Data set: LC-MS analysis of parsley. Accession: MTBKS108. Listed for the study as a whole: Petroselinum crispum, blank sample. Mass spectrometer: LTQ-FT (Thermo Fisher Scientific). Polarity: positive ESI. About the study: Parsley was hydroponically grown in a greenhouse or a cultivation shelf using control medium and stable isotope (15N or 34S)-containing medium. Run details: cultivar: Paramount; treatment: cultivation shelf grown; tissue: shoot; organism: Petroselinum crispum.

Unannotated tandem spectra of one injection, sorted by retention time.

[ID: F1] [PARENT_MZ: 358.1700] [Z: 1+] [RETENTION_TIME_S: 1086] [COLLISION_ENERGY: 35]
256.2062 | 6
258.8473 | 7
271.2197 | 18
288.8513 | 18
294.2807 | 47
295.2254 | 15
296.0808 | 27
297.0736 | 25
307.0944 | 7
324.2767 | 31
325.0184 | 95
337.1447 | 6
341.3942 | 28
342.7008 | 100

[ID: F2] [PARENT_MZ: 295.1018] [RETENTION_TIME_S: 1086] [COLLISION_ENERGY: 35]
96.9602 | 33
114.9518 | 44
132.8909 | 43
145.0520 | 42
205.0731 | 83
207.1120 | 25
214.2586 | 63
228.2013 | 100
249.0167 | 38
250.0809 | 17
258.8959 | 73
271.3380 | 88
276.3242 | 13
277.1361 | 76

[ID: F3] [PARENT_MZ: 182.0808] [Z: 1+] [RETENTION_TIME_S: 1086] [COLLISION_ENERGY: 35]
135.9977 | 25
164.9784 | 100

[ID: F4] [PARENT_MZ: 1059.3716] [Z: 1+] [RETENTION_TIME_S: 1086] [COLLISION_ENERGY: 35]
715.5504 | 16
806.0242 | 52
1040.9248 | 100

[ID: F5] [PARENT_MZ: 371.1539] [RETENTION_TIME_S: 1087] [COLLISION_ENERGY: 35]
208.2496 | 13
209.2537 | 18
237.1010 | 65
239.0020 | 13
241.1210 | 14
255.0294 | 23
280.8428 | 42
283.0596 | 26
290.0299 | 14
309.1849 | 69
311.1400 | 18
324.9550 | 100
353.0765 | 66
355.1711 | 24

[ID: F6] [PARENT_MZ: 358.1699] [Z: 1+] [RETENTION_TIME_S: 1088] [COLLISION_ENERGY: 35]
163.0845 | 8
256.2398 | 7
271.1808 | 14
272.1732 | 9
288.8789 | 19
294.2227 | 30
295.8570 | 14
297.0873 | 21
307.1275 | 10
324.2006 | 25
324.9711 | 100
341.3699 | 19
342.1759 | 33
342.8595 | 83

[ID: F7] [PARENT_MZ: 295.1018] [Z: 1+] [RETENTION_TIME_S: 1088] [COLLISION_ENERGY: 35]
96.9698 | 12
114.9909 | 43
132.9419 | 34
145.0262 | 28
174.9366 | 15
190.1813 | 20
205.1177 | 64
214.0905 | 66
228.1681 | 100
241.0923 | 20
249.1136 | 18
250.2724 | 15
259.0616 | 57
277.2367 | 42

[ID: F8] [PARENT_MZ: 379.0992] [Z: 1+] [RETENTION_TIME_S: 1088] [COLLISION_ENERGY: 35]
130.1274 | 4
201.0844 | 20
219.0775 | 18
232.9540 | 4
233.9146 | 3
247.1995 | 7
251.0324 | 12
274.9333 | 5
292.8332 | 6
319.0661 | 16
321.1133 | 6
334.1227 | 6
344.9652 | 12
363.0630 | 100

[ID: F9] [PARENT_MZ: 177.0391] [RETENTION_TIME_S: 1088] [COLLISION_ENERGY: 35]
94.9104 | 6
129.0347 | 7
140.8778 | 100
158.8771 | 4

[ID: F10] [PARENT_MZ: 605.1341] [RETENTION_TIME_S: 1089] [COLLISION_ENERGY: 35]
395.0533 | 3
397.1137 | 100
471.1819 | 4

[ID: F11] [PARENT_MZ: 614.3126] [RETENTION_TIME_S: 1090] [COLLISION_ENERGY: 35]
271.2379 | 11
399.0447 | 9
401.9977 | 4
405.9303 | 15
433.2799 | 13
435.9611 | 3
437.9029 | 100
438.5349 | 6
443.9651 | 34
510.0232 | 5
537.6948 | 25
550.1125 | 4
567.8810 | 12
569.9341 | 3

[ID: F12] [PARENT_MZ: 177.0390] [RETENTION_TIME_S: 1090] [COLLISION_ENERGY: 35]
94.8936 | 5
128.9266 | 8
140.9011 | 100
158.8558 | 5

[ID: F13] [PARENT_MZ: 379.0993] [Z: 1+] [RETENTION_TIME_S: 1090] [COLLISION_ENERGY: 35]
200.9822 | 29
219.0599 | 34
233.1108 | 7
247.1180 | 10
251.2115 | 10
265.2094 | 4
276.9065 | 5
290.8529 | 20
319.1437 | 9
333.8489 | 6
336.1231 | 4
345.0131 | 26
360.1351 | 6
363.1457 | 100

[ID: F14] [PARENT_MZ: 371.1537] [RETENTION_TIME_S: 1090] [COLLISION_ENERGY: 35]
181.9496 | 10
237.0020 | 91
280.2493 | 13
281.0939 | 36
290.1955 | 14
309.0275 | 47
311.3612 | 7
319.2837 | 8
325.1388 | 49
327.2944 | 33
328.1491 | 7
335.1623 | 21
353.0251 | 100
355.1543 | 41

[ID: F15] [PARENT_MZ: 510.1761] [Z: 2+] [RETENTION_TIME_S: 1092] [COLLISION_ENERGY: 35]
166.0030 | 22
243.1252 | 23
302.2889 | 51
317.0551 | 48
338.4480 | 27
348.4982 | 43
378.3661 | 68
381.5401 | 16
405.5146 | 37
411.9972 | 24
414.1042 | 30
429.5311 | 11
435.3088 | 26
492.3520 | 100

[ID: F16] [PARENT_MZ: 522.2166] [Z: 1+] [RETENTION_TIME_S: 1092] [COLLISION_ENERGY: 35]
165.0360 | 12
182.0312 | 100
183.0998 | 12
184.0865 | 4
353.8745 | 4
395.1854 | 5
477.9745 | 6

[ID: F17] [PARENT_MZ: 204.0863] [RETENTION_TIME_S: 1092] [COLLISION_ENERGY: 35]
113.9685 | 19
125.9349 | 40
143.9472 | 19
156.0015 | 18
158.0520 | 9
160.0715 | 8
161.9929 | 13
163.0274 | 35
168.0555 | 33
176.0639 | 8
181.1006 | 9
183.0484 | 8
186.0533 | 100
187.1059 | 7

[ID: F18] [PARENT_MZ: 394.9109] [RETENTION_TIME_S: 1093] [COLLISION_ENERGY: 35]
304.9724 | 3
331.1279 | 4
349.1151 | 10
365.0698 | 100
377.1472 | 7

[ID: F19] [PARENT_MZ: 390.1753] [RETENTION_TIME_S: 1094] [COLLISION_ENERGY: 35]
136.0016 | 8
145.0443 | 7
162.9731 | 13
165.0154 | 12
176.9851 | 5
182.0545 | 79
208.8559 | 10
286.0818 | 100
294.0655 | 9
302.0325 | 39
323.9821 | 7
360.2982 | 4
367.0492 | 3
372.0258 | 5

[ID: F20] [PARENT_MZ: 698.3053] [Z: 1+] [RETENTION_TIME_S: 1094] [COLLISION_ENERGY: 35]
295.1637 | 18
506.0037 | 7
511.5990 | 10
525.1613 | 14
527.2064 | 6
529.9711 | 100
602.1687 | 10
608.0892 | 14
654.8852 | 15
664.1456 | 12

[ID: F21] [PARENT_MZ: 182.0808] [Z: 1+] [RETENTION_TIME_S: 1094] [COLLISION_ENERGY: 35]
99.0305 | 4
111.0872 | 3
129.0636 | 9
137.0287 | 24
140.9641 | 9
141.8546 | 50
146.9452 | 35
155.0713 | 3
164.9811 | 76
165.9890 | 100

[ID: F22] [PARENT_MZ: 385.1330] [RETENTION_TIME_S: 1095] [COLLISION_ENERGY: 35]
186.1273 | 8
252.9698 | 8
281.1373 | 92
288.1850 | 14
294.8472 | 35
297.0582 | 31
304.2157 | 13
310.9701 | 8
322.9709 | 8
339.2054 | 34
348.7887 | 15
353.0919 | 26
365.2401 | 42
367.1060 | 100

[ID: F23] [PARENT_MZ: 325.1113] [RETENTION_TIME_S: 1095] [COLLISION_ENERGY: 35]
212.0733 | 3
268.1399 | 100
269.2094 | 20

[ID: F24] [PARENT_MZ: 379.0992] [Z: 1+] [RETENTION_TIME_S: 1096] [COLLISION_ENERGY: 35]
182.0665 | 17
246.9031 | 38
249.2977 | 23
262.9637 | 22
277.0497 | 32
280.8927 | 18
289.1442 | 25
320.7937 | 26
330.9417 | 29
333.1987 | 46
342.7505 | 39
350.9339 | 22
360.2393 | 67
361.1652 | 100

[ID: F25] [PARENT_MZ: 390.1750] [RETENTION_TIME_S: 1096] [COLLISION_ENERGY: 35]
133.0638 | 4
136.0445 | 3
144.9301 | 4
162.9533 | 8
165.0398 | 13
182.0641 | 100
208.8730 | 10
227.9964 | 3
286.0816 | 91
294.8889 | 3
302.0008 | 46
324.0009 | 14
344.1866 | 4
365.0292 | 4

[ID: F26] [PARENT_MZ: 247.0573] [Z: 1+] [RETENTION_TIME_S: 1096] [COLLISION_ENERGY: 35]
84.0762 | 7
85.9330 | 28
127.1006 | 8
159.1589 | 7
174.9844 | 7
182.9300 | 11
185.0917 | 13
187.0946 | 14
201.0103 | 79
211.2333 | 7
219.0392 | 8
228.2908 | 28
229.1541 | 100
231.9860 | 24

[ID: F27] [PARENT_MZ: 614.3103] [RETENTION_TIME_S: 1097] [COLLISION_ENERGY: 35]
235.9707 | 6
340.2616 | 13
386.9636 | 8
391.8607 | 7
395.0532 | 24
406.1007 | 22
433.4032 | 6
438.0233 | 100
444.0543 | 50
481.9388 | 10
522.4621 | 15
547.7821 | 11
567.3354 | 7
596.5517 | 9

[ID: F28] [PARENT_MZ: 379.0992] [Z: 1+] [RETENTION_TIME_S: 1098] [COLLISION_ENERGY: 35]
180.7929 | 43
217.1925 | 7
244.7357 | 40
247.0827 | 51
274.8318 | 12
289.0513 | 27
296.9712 | 10
313.1437 | 39
316.7381 | 17
337.1942 | 9
343.1976 | 11
349.1340 | 9
360.2043 | 37
361.2808 | 100

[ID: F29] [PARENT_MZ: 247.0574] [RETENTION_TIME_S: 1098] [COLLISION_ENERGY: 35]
86.0319 | 23
166.9642 | 7
173.0572 | 11
175.1176 | 7
182.9928 | 9
186.9689 | 11
198.9373 | 9
200.9953 | 60
205.1557 | 16
211.1214 | 9
218.9096 | 6
228.1664 | 8
229.0430 | 100
232.0784 | 44

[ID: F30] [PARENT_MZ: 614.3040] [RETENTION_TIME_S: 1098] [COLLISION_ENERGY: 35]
271.0682 | 7
373.9788 | 4
377.9858 | 15
392.2404 | 38
399.0507 | 5
406.0527 | 28
438.0175 | 100
443.3199 | 28
444.1725 | 23
489.0517 | 11
497.8349 | 10
538.9903 | 13
596.0175 | 13
596.9970 | 4

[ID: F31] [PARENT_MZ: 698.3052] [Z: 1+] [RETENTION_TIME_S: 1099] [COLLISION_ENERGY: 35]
297.3151 | 7
337.3777 | 20
360.3705 | 92
396.3417 | 6
447.3838 | 14
511.1866 | 50
530.2353 | 100
535.2332 | 36
566.2468 | 21
594.4928 | 7
601.9086 | 12
625.1442 | 10
682.0826 | 6

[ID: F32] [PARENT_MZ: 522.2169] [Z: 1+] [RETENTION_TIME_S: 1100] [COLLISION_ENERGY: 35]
165.0343 | 18
182.0738 | 100
183.1089 | 14
184.0142 | 5
353.2468 | 4
353.9677 | 5

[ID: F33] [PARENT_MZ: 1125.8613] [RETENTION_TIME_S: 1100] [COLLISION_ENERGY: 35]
761.4211 | 84
781.2296 | 100

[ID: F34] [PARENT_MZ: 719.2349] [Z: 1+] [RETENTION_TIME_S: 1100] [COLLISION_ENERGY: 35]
280.7687 | 17
295.1842 | 23
381.0783 | 55
550.8539 | 18
617.2049 | 100
676.3680 | 9

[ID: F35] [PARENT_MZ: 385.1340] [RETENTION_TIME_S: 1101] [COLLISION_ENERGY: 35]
182.1161 | 5
222.0849 | 6
245.0443 | 9
280.0354 | 9
281.0701 | 100
295.2747 | 23
297.1707 | 19
313.0301 | 7
323.2737 | 9
339.0375 | 17
341.0286 | 8
365.2977 | 9
366.3719 | 4
367.2218 | 34

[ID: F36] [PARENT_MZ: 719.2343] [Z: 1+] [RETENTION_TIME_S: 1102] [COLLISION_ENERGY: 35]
342.1994 | 55
549.3719 | 38
555.9926 | 29
652.4543 | 62
702.5919 | 100

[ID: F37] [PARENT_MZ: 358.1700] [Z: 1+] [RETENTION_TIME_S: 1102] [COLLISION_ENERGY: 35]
115.0112 | 6
178.8486 | 6
210.0174 | 6
258.7208 | 19
259.8280 | 28
269.0300 | 5
278.0583 | 3
294.1304 | 12
294.9682 | 59
295.9618 | 100
312.9742 | 5
340.2558 | 42
341.2178 | 79
341.9952 | 27

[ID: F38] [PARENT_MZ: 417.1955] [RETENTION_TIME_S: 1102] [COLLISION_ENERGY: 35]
255.2292 | 30
268.8812 | 18
280.7594 | 18
297.1018 | 30
313.1606 | 90
327.0776 | 59
338.2825 | 27
355.0292 | 18
370.9588 | 66
372.9292 | 22
395.1506 | 47
396.1188 | 17
398.9668 | 100
410.9780 | 23

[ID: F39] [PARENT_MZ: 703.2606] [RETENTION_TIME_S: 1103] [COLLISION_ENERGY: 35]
337.9637 | 23
338.9280 | 11
363.3539 | 85
495.0754 | 31
510.9813 | 21
513.3787 | 22
535.2272 | 83
563.7460 | 35
589.8307 | 42
605.1320 | 36
607.5549 | 54
639.0389 | 22
659.1749 | 37
685.3310 | 100

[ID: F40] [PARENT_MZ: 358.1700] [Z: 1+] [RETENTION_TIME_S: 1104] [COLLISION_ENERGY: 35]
114.9589 | 7
149.9502 | 4
162.9656 | 3
178.8050 | 4
208.8310 | 13
258.7715 | 43
294.2599 | 18
294.9459 | 100
340.6738 | 60

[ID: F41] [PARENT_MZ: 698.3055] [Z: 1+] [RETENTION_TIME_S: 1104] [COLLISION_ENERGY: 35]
528.1403 | 66
668.7145 | 100
675.4886 | 99

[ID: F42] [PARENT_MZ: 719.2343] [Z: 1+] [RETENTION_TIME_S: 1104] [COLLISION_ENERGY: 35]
242.9662 | 100
357.8757 | 31
366.2621 | 68
385.2618 | 93
429.4100 | 39
471.4648 | 84

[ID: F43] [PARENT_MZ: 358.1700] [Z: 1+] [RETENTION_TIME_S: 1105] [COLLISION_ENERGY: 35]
209.0182 | 7
209.8587 | 10
254.9851 | 4
258.7392 | 17
259.8009 | 37
263.0870 | 4
270.8986 | 5
294.9015 | 52
295.9247 | 100
312.8777 | 6
314.8182 | 4
340.3810 | 33
340.9824 | 28
341.8360 | 77

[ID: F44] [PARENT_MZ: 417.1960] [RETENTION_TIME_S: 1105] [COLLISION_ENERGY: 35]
151.9323 | 51
237.2258 | 49
241.2766 | 39
287.7538 | 65
327.0545 | 48
339.0399 | 41
343.1210 | 50
371.1945 | 99
381.2807 | 51
384.6737 | 41
387.1697 | 55
398.4391 | 100
399.0966 | 91
400.1366 | 70

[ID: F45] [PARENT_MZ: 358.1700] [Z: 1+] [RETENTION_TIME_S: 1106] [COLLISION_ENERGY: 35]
114.9746 | 8
209.0080 | 11
258.8219 | 34
276.8705 | 3
294.2708 | 26
295.0672 | 100
339.3566 | 5
340.2297 | 17
340.8615 | 38

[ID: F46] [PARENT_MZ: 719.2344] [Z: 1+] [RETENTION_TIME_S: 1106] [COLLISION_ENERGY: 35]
396.0631 | 21
552.0702 | 51
557.0733 | 85
584.9920 | 100
620.6794 | 80
658.7696 | 87

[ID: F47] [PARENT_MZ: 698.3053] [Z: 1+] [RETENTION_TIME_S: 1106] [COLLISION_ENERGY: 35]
369.1499 | 34
522.0731 | 49
536.2856 | 34
566.0869 | 65
594.0481 | 89
608.3709 | 100
617.5457 | 55
679.5515 | 49
680.2079 | 38

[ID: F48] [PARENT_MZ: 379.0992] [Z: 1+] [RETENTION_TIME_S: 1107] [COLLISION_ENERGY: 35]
147.1301 | 12
233.1252 | 19
247.0780 | 100
251.1838 | 39
262.8520 | 16
277.0525 | 23
289.1454 | 29
319.0090 | 14
333.1073 | 16
334.1863 | 21
336.1456 | 77
351.1282 | 15
360.9313 | 49
362.2970 | 21

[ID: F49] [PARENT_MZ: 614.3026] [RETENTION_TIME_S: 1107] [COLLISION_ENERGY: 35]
375.2284 | 24
391.9908 | 69
406.2980 | 39
438.1881 | 100
439.9245 | 15
444.3610 | 21
451.7734 | 11
479.8688 | 21
483.0026 | 12
485.3849 | 33
489.0604 | 8
494.2107 | 8
554.2639 | 20
568.0789 | 11

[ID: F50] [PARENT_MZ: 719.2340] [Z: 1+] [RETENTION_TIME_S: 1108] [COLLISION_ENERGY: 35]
395.3130 | 100
428.9043 | 43
537.2396 | 72
585.4470 | 43
600.0647 | 41

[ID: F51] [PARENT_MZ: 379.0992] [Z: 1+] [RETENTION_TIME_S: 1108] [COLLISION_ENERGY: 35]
130.0001 | 16
187.1345 | 19
245.2626 | 14
247.0937 | 34
251.1120 | 74
273.8924 | 13
285.0895 | 23
287.8268 | 8
289.7815 | 34
291.1034 | 13
312.7885 | 14
334.0797 | 34
335.9063 | 100
360.8226 | 28

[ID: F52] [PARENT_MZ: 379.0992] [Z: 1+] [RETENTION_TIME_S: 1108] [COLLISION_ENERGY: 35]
130.0772 | 5
201.0666 | 26
218.9425 | 11
226.1210 | 5
273.2093 | 4
290.9519 | 12
319.2087 | 15
321.1219 | 6
322.2619 | 7
335.2992 | 6
336.1624 | 6
336.9895 | 12
345.1463 | 34
363.1224 | 100

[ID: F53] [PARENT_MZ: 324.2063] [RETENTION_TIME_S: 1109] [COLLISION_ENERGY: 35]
212.1428 | 4
268.1743 | 100

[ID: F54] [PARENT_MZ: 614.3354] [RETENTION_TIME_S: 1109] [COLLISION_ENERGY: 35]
377.8732 | 3
392.0102 | 7
395.3081 | 6
406.0566 | 10
437.9775 | 100
461.0446 | 4
493.0065 | 11
523.1185 | 5
532.1330 | 9
550.4086 | 10
568.1768 | 10
605.1475 | 6

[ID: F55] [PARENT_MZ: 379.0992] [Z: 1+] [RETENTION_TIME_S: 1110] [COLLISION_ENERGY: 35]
200.9556 | 44
219.0596 | 47
243.9381 | 9
247.1828 | 14
251.0154 | 14
251.9853 | 10
274.9357 | 8
290.9554 | 26
319.0732 | 41
321.0887 | 7
335.0932 | 13
337.1040 | 6
344.9481 | 13
363.0879 | 100

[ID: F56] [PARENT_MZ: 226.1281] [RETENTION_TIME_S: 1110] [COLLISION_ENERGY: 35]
162.9624 | 13
180.1365 | 5
190.7778 | 5
208.2466 | 29
208.8873 | 100

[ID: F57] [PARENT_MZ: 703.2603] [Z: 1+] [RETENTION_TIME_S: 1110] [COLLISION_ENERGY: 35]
266.1343 | 26
362.2958 | 90
363.3626 | 100
407.3437 | 26
439.1851 | 17
503.5321 | 20
512.0806 | 23
531.4765 | 19
533.1246 | 77
568.9542 | 53
605.9155 | 24
639.0544 | 37
657.3051 | 44
667.1946 | 16

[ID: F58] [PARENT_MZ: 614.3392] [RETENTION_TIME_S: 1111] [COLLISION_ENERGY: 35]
364.3609 | 11
392.0991 | 8
393.2310 | 13
406.2366 | 11
419.1256 | 5
419.9182 | 7
434.1813 | 5
438.1801 | 100
444.1406 | 19
461.0773 | 15
515.8637 | 20
550.9543 | 7
567.9852 | 37
575.9187 | 6

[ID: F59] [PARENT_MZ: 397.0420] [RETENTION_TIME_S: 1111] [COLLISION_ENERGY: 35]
248.9916 | 47
260.9909 | 45
262.9485 | 60
273.0349 | 12
280.9712 | 44
289.0389 | 9
306.9413 | 100
309.0743 | 11
335.0769 | 63
351.0150 | 54
360.9324 | 9
366.0656 | 15
367.1780 | 8
378.9604 | 88

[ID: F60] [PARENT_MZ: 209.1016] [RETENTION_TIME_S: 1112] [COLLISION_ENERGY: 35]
145.0059 | 6
162.9389 | 100
167.0757 | 4
167.9525 | 8
177.0004 | 4
181.0959 | 8
191.0757 | 33
192.8537 | 7

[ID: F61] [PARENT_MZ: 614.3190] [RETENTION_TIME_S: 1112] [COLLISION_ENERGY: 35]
236.0102 | 9
311.8713 | 6
349.6888 | 5
378.2145 | 15
392.1778 | 4
396.0794 | 7
433.4009 | 4
438.1628 | 100
443.9960 | 20
456.1215 | 19
482.7788 | 7
510.5765 | 8
570.0102 | 6
595.2007 | 17

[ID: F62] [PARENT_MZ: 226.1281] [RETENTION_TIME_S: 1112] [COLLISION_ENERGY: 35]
162.9167 | 12
180.0738 | 6
190.9977 | 3
208.1813 | 31
208.9807 | 100

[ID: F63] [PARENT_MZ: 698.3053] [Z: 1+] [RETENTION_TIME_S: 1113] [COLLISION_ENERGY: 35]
365.2039 | 40
438.0330 | 96
510.5740 | 36
515.8386 | 100
523.2814 | 70
529.9850 | 38
566.9547 | 13
596.7879 | 31
609.4208 | 41
630.8141 | 47
669.2910 | 44

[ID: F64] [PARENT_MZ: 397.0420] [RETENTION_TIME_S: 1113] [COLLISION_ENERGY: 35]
248.9918 | 47
261.0560 | 61
262.9323 | 61
272.9274 | 8
280.9136 | 48
289.0256 | 13
306.9938 | 100
309.0900 | 16
335.0671 | 67
351.1301 | 62
360.8722 | 14
365.9341 | 20
367.0462 | 11
378.9822 | 91

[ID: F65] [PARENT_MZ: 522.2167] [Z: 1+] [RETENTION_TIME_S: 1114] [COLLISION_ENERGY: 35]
164.9910 | 15
182.0149 | 100

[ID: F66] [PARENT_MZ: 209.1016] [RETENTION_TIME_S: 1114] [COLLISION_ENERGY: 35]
145.0527 | 10
153.0310 | 3
162.8598 | 100
164.9852 | 3
167.9040 | 15
177.0336 | 3
181.0544 | 9
191.0516 | 26
192.9625 | 4

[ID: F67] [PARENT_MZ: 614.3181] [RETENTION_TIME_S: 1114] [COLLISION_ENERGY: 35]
336.0018 | 4
356.1254 | 11
360.9275 | 7
392.1580 | 12
406.0459 | 5
435.9084 | 5
437.8493 | 100
518.3584 | 19
550.2147 | 17
567.5963 | 7
578.0682 | 16
595.5571 | 5
597.1060 | 15

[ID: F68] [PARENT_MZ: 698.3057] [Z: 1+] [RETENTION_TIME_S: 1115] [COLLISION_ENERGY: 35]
395.2452 | 35
491.0737 | 40
507.3655 | 92
568.1682 | 100
595.3900 | 27
601.3631 | 41
624.1117 | 79
653.1717 | 57

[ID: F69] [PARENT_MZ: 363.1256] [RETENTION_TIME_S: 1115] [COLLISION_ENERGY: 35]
231.0950 | 77
273.0960 | 41
275.2163 | 60
281.1689 | 52
282.0892 | 44
283.1053 | 86
301.0055 | 35
303.0446 | 60
315.1264 | 71
317.1339 | 37
326.7916 | 36
333.2253 | 53
344.1439 | 41
345.0653 | 100

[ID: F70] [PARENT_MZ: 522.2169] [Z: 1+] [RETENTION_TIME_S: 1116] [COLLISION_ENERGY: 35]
165.0301 | 17
181.9952 | 100
314.0890 | 3

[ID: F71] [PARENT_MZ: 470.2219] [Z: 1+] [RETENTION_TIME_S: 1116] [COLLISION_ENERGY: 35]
276.0794 | 6
322.1937 | 6
336.0556 | 4
360.0161 | 4
378.1007 | 14
382.1718 | 4
424.1034 | 100
452.1263 | 8

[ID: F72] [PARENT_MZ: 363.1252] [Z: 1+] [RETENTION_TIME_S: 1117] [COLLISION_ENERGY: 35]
231.0927 | 88
245.0055 | 20
252.9814 | 25
261.0612 | 25
272.3139 | 24
275.1909 | 84
281.2324 | 100
282.9639 | 61
301.0547 | 44
302.9857 | 47
315.0775 | 78
316.9309 | 41
333.1291 | 94
345.0815 | 82

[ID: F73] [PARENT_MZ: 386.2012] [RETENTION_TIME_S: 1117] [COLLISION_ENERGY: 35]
148.0188 | 14
182.1475 | 16
254.0586 | 53
255.1829 | 21
269.2614 | 24
281.7015 | 100
294.7999 | 37
314.2723 | 24
317.7064 | 29
324.2956 | 17
340.2096 | 11
356.1017 | 19
366.2403 | 11
368.0865 | 53

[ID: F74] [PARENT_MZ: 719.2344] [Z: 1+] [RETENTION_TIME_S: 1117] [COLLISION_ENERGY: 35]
398.8377 | 48
409.0015 | 88
441.3947 | 100
459.0953 | 56
468.9725 | 25
485.2385 | 8
496.2717 | 33
541.6365 | 83
547.4689 | 19
586.8555 | 76
623.2248 | 24
640.1240 | 29
661.2930 | 20
699.5526 | 93

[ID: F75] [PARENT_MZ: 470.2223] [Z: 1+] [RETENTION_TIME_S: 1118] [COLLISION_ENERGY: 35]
276.2213 | 5
322.0844 | 7
360.0516 | 6
374.4124 | 3
378.0750 | 12
382.0381 | 3
424.0985 | 100

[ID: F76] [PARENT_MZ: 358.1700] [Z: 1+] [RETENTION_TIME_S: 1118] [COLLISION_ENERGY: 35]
258.8309 | 7
271.1869 | 9
276.9509 | 7
289.0398 | 20
294.2354 | 14
295.2560 | 10
296.0789 | 18
296.9859 | 18
306.8185 | 16
324.2323 | 19
324.8788 | 100
341.2641 | 8
342.0991 | 30
342.8511 | 81

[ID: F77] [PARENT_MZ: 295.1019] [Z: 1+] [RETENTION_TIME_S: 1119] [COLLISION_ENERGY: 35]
97.0117 | 26
114.9580 | 64
132.8985 | 34
145.1137 | 35
190.2019 | 24
205.1690 | 72
214.1406 | 69
227.9870 | 100
241.1592 | 24
249.0704 | 41
250.1547 | 27
253.0379 | 11
258.9655 | 79
277.0663 | 81

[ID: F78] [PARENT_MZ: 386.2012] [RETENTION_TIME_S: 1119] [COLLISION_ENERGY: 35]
178.7811 | 21
182.1017 | 20
208.7699 | 19
259.0576 | 31
281.3257 | 39
282.1918 | 100
283.2449 | 21
295.0477 | 29
301.7786 | 24
340.1160 | 93
351.2943 | 19
366.2984 | 30
367.2479 | 27
368.2226 | 33

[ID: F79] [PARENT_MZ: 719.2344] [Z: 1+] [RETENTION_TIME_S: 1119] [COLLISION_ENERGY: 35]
316.3896 | 94
438.4030 | 100
454.9271 | 24
528.9972 | 16
559.0931 | 55
623.4045 | 43

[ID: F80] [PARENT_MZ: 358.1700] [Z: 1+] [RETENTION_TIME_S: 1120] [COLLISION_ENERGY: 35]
126.8703 | 6
144.9385 | 6
180.1247 | 6
271.0580 | 7
272.1079 | 7
288.9644 | 20
294.2010 | 18
296.2520 | 14
297.0394 | 9
306.8700 | 10
323.3309 | 6
324.7549 | 100
341.7463 | 25
342.8727 | 70

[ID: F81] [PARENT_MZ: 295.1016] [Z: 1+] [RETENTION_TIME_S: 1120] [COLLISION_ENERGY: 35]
96.9977 | 20
115.0080 | 50
133.0019 | 16
145.0528 | 34
190.2142 | 15
205.0490 | 33
214.1390 | 65
228.1324 | 100
241.1050 | 17
249.1110 | 27
250.1855 | 15
259.1720 | 41
271.3360 | 31
277.1527 | 58

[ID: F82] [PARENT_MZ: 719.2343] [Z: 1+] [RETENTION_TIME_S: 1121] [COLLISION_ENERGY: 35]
410.3632 | 20
422.8986 | 100
450.1274 | 52
531.2757 | 47
559.3041 | 58
587.1047 | 68
592.5456 | 31
661.4495 | 86

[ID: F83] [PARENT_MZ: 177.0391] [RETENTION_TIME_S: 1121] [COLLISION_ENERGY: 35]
94.9267 | 5
128.9399 | 7
140.9473 | 100
159.0399 | 4

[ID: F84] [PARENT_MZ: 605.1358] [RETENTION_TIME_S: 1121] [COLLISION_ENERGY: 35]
395.9749 | 4
397.1821 | 100
471.1669 | 7
501.2945 | 5

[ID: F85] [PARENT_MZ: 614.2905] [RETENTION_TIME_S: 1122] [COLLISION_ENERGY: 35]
212.9965 | 8
378.0423 | 6
386.3530 | 14
391.9818 | 15
393.9844 | 5
395.1553 | 14
424.0447 | 9
427.4473 | 17
437.8949 | 100
452.3620 | 5
464.1802 | 21
483.2941 | 5
579.4047 | 13
595.6462 | 13

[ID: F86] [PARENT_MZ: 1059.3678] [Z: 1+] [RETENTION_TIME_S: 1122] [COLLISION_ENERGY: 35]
1023.3794 | 100

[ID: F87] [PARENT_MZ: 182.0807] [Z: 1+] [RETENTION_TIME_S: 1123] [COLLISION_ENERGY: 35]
135.9995 | 24
164.9710 | 100

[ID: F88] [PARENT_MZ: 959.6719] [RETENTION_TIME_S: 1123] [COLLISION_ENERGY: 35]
617.0071 | 78
802.9276 | 100

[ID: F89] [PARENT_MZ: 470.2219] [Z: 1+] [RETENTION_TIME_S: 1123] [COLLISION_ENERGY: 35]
245.0495 | 5
277.0612 | 4
323.1694 | 18
335.1182 | 4
367.1868 | 5
379.1780 | 17
382.8764 | 7
407.0166 | 4
425.1105 | 100
452.9456 | 4

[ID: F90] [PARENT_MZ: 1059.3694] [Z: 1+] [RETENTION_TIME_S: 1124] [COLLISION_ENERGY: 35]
719.2092 | 41
850.6984 | 23
860.3556 | 100
1001.7163 | 12

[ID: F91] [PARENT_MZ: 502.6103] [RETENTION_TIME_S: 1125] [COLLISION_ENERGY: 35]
242.7626 | 62
293.2072 | 56
294.3343 | 100
311.2223 | 38
315.0758 | 26
368.0353 | 34
395.8902 | 20
404.8217 | 19
418.8746 | 34
437.1357 | 36
456.2096 | 26
459.2411 | 38
480.4716 | 47
484.3376 | 53
